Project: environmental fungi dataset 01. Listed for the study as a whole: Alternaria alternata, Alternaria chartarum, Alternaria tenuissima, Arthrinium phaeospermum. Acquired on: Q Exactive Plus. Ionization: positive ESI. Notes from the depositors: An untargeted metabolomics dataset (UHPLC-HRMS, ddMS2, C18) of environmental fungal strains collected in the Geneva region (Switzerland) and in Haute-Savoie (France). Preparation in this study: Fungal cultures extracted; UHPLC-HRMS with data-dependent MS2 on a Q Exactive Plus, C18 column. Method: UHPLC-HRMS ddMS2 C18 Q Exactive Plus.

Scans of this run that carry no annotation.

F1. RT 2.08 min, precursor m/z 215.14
**major** 197.128
**moderate** 215.140	179.118
**minor** 69.071	95.086	67.055

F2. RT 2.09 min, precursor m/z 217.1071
**major** 173.081	217.107	155.070	111.044	83.050
**moderate** 55.055	89.060	129.055	101.060	199.097
**minor** 127.075	113.060

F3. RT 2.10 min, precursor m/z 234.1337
**major** 217.107	173.081
**moderate** 155.070	111.044
**minor** 83.050	199.097	129.055	55.055	89.060	101.060

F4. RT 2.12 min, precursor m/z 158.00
**major** 125.003	97.008
**moderate** 106.992	78.998
**minor** 139.018

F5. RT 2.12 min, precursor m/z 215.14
**major** 197.128
**moderate** 215.141	179.118
**minor** 95.086

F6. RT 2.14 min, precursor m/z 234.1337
**major** 217.107	173.081
**moderate** 111.044	155.070
**minor** 83.050	101.060	199.096	55.055	129.055

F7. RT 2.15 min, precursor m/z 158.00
**major** 125.003	97.008
**moderate** 106.992	78.998
**minor** 139.018

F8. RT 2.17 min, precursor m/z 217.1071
**major** 217.107	173.081	155.070	111.044	83.050
**moderate** 101.060	129.055	55.055	89.060	199.096
**minor** 127.075	113.060

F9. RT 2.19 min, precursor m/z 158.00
**major** 125.003	97.008
**moderate** 106.992	78.998
**minor** 139.018

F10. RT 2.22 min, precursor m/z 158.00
**major** 125.003	97.008
**moderate** 106.992	78.998
**minor** 139.018

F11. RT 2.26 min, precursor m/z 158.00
**major** 125.003	97.008
**moderate** 106.992	78.998
**minor** 139.018

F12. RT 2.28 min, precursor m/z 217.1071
**major** 173.081	217.107	155.070	111.044	83.050
**moderate** 55.055	129.055	101.060	89.060	199.096
**minor** 127.076	113.060	130.032	98.060

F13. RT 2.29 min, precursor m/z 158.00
**major** 125.003	97.008
**moderate** 106.992	78.998

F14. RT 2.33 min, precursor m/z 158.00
**major** 125.003	97.008
**moderate** 106.992	78.998
**minor** 139.018

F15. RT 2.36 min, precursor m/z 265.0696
**major** 265.069
**moderate** 206.084
**minor** 67.002	226.045	185.071

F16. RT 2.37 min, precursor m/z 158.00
**major** 125.003	97.008
**moderate** 106.992	78.998

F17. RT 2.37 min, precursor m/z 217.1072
**major** 173.081	217.107	155.070	111.044	83.050
**moderate** 129.055	55.055	101.060	89.060	199.096	130.032	173.013
**minor** 98.061	129.069	127.075

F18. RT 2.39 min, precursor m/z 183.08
**major** 98.985	113.964	127.016	131.974
**moderate** 159.969	141.959	155.047	72.938	56.943
**minor** 90.948

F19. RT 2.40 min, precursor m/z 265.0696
**major** 265.069
**minor** 206.084	212.801	224.064	109.923	260.095	201.093

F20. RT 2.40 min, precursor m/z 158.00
**major** 125.003	97.008
**moderate** 106.992	78.998
**minor** 139.018

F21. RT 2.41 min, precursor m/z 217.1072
**major** 217.107	173.081	155.070	111.044
**moderate** 83.050	55.055	101.060	89.060	129.055	199.096
**minor** 173.014	130.032	129.070	98.061	127.075

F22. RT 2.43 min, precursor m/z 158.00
**major** 125.003	97.008
**moderate** 106.992	78.998
**minor** 139.018

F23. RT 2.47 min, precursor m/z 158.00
**major** 125.003	97.008
**moderate** 106.992	78.998
**minor** 139.018

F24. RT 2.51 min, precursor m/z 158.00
**major** 125.003	97.008
**moderate** 106.992	78.998
**minor** 139.018

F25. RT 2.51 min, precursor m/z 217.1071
**major** 217.107	173.081	155.070	111.044
**moderate** 83.050	173.014	101.060	98.061	55.055	129.055	130.033	89.060
**minor** 199.097	129.070

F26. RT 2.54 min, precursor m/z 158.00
**major** 125.003	97.008
**moderate** 106.992	78.998

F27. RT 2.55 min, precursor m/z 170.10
**major** 170.096	128.951	146.961
**moderate** 93.058	92.050	55.935	146.981
**minor** 88.969	128.971	105.955	114.972

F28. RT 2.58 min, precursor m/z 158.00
**major** 125.003	97.008
**moderate** 106.992	78.998
**minor** 139.018

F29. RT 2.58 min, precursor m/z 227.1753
**major** 86.097	227.175
**moderate** 199.180	182.154	154.159
**minor** 69.071	114.092	72.045	98.097

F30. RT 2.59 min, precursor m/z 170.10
**major** 170.096	128.951	146.961
**moderate** 93.058	55.935	92.050	146.981
**minor** 88.969	128.971	114.972	105.955	70.958	123.966	113.964

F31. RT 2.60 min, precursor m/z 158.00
**major** 125.003	97.008
**moderate** 106.992	78.998
**minor** 139.018

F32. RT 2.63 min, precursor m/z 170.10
**major** 170.096	128.951	146.961
**moderate** 93.058	92.050	55.935	146.980
**minor** 88.969	128.971	70.958	114.972

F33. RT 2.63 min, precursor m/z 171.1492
**major** 171.149	72.045	89.072
**moderate** 83.086	55.055
**minor** 97.008	144.966	148.018	126.956	69.071	53.940	88.953

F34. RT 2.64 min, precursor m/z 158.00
**major** 125.003	97.008
**moderate** 106.992	78.998
**minor** 139.018

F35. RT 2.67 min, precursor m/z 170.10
**major** 170.096	128.951	146.961
**moderate** 93.058	92.050	55.935
**minor** 146.980	88.969	128.971	70.958	114.972	87.945

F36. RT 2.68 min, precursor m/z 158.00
**major** 125.003	97.008
**moderate** 106.992	78.998
**minor** 139.018

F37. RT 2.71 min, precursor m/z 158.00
**major** 125.003	97.008
**moderate** 106.992	78.998
**minor** 139.018

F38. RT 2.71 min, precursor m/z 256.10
**major** 228.102	182.096	210.092
**moderate** 165.070	180.081
**minor** 167.073	256.097	115.054

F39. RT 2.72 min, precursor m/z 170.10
**major** 170.096	128.951	146.961
**moderate** 93.058	92.050	55.935
**minor** 146.980	88.969	114.972	128.971	70.958	87.945

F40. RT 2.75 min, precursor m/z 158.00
**major** 125.003	97.008
**moderate** 106.992	78.998

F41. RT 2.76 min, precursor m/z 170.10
**major** 170.096	128.951	146.962
**moderate** 93.058	92.050	146.981	55.935
**minor** 88.969	128.971	123.966	105.955	114.972

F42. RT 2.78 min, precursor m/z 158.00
**major** 125.003	97.008
**moderate** 106.992	78.998
**minor** 139.018

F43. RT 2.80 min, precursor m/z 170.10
**major** 170.096	128.951	146.961
**moderate** 93.058	92.050	55.935	146.980
**minor** 88.969	114.972	128.971	70.958	123.966

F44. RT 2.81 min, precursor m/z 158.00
**major** 125.003	97.008
**moderate** 106.992	78.998
**minor** 139.018

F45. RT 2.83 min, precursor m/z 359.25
**major** 70.066	341.243	112.076	359.255
**moderate** 282.207
**minor** 91.058	129.102

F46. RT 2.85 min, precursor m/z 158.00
**major** 125.003	97.008
**moderate** 106.992	78.998

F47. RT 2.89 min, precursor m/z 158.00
**major** 125.003	97.008
**moderate** 106.992	78.998

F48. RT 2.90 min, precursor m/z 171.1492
**major** 171.149	72.045	89.072
**moderate** 83.086	55.055
**minor** 148.018	126.956	97.008	144.966	53.940	69.071	130.008	88.953

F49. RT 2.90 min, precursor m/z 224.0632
**major** 224.064	200.972	155.975
**moderate** 177.956	210.012	156.983	132.959	93.070	114.948	165.055	96.938	174.994
**minor** 208.033	79.055	102.949	137.965	58.066	119.050	153.959	158.977	91.059

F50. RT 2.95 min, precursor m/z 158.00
**major** 125.003	97.008
**moderate** 106.992	78.998
**minor** 139.018

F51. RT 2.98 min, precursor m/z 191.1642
**major** 59.050
**moderate** 167.977	57.071
**minor** 116.967	139.982

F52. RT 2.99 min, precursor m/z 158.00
**major** 125.003	97.008
**moderate** 106.992	78.998
**minor** 139.018

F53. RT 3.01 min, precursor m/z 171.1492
**major** 171.149	89.072	72.045
**moderate** 83.086	55.055
**minor** 148.018	126.956	144.966	97.008	69.071	130.008	53.940	88.953	120.024	67.081

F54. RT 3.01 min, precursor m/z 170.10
**major** 170.096	128.951	146.961
**moderate** 93.058	92.050	55.935
**minor** 146.980	88.969	114.972	70.959	123.966

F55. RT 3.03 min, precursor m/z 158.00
**major** 125.003	97.008
**moderate** 106.992	78.998
**minor** 139.018

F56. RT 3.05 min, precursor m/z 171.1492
**major** 171.149	89.072	72.045
**moderate** 83.086	55.055
**minor** 148.019	126.956	97.008	69.071	144.966	130.008	88.953	120.024	103.940	67.082

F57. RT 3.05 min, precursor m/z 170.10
**major** 170.097	128.951	146.961
**moderate** 93.058	92.050	55.935	146.981
**minor** 88.969	114.972	128.971	70.959

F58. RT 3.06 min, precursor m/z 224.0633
**major** 200.972	224.065	155.975	177.957	156.983
**moderate** 132.959	210.011	93.071	114.949	165.055	174.993	102.949
**minor** 137.964	96.938	208.032	79.055	150.027	73.048

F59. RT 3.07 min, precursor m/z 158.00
**major** 125.003	97.008
**moderate** 106.992	78.998
**minor** 139.018

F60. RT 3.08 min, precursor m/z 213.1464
**major** 213.145	88.076
**minor** 83.086

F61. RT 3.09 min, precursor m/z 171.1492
**major** 171.149	89.072	72.045
**moderate** 83.086	55.055
**minor** 148.019	144.966	97.008	126.956	69.071	88.953

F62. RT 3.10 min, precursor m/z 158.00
**major** 125.003	97.008
**moderate** 106.992	78.998

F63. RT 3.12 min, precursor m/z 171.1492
**major** 171.149	72.045	89.072
**moderate** 83.086
**minor** 55.055	126.956	97.008	148.019	53.940	144.966	130.008	69.071	88.953	103.940
